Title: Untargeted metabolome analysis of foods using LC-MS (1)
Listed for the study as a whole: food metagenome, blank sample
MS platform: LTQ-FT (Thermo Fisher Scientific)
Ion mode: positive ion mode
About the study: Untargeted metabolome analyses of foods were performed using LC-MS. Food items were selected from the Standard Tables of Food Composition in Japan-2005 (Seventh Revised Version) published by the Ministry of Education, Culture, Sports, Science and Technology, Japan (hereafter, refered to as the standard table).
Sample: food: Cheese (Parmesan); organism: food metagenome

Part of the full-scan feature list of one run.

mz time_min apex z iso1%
643.702 38.30 2.6e5 - -
673.381 38.32 7.3e5 - -
651.039 38.32 3.3e5 3 131
757.052 38.32 3.1e5 - -
743.827 38.32 2.8e5 - -
1018.423 38.32 2.7e5 - -
1109.467 38.35 3.8e5 - -
1109.801 38.35 3.4e5 - -
769.933 38.35 3.0e5 - -
832.475 38.38 1.2e6 - -
951.400 38.38 9.5e5 - -
739.867 38.38 6.3e5 3 110
666.181 38.38 5.2e5 - -
666.080 38.38 4.9e5 - -
666.281 38.38 4.9e5 - -
739.755 38.38 3.7e5 - -
832.851 38.38 3.7e5 - -
688.997 38.38 3.6e5 - -
678.381 38.38 3.4e5 2 102
766.868 38.38 3.1e5 - -
678.548 38.38 3.0e5 3 114
951.114 38.41 1.3e6 - -
740.089 38.41 1.1e6 - -
832.350 38.41 9.8e5 - -
727.271 38.41 9.1e5 - -
951.545 38.41 6.3e5 - -
665.980 38.41 5.5e5 - -
726.556 38.41 4.5e5 1 69
1109.300 38.41 4.1e5 3 102
950.827 38.41 4.0e5 1 58
862.351 38.41 3.5e5 - -
605.619 38.41 3.4e5 - -
761.415 38.41 3.4e5 - -
862.476 38.41 3.2e5 2 77
665.880 38.41 3.1e5 2 85
1018.566 38.41 2.7e5 - -
761.128 38.41 2.6e5 - -
636.237 38.44 1.3e6 - -
951.258 38.44 1.1e6 - -
636.112 38.44 9.5e5 - -
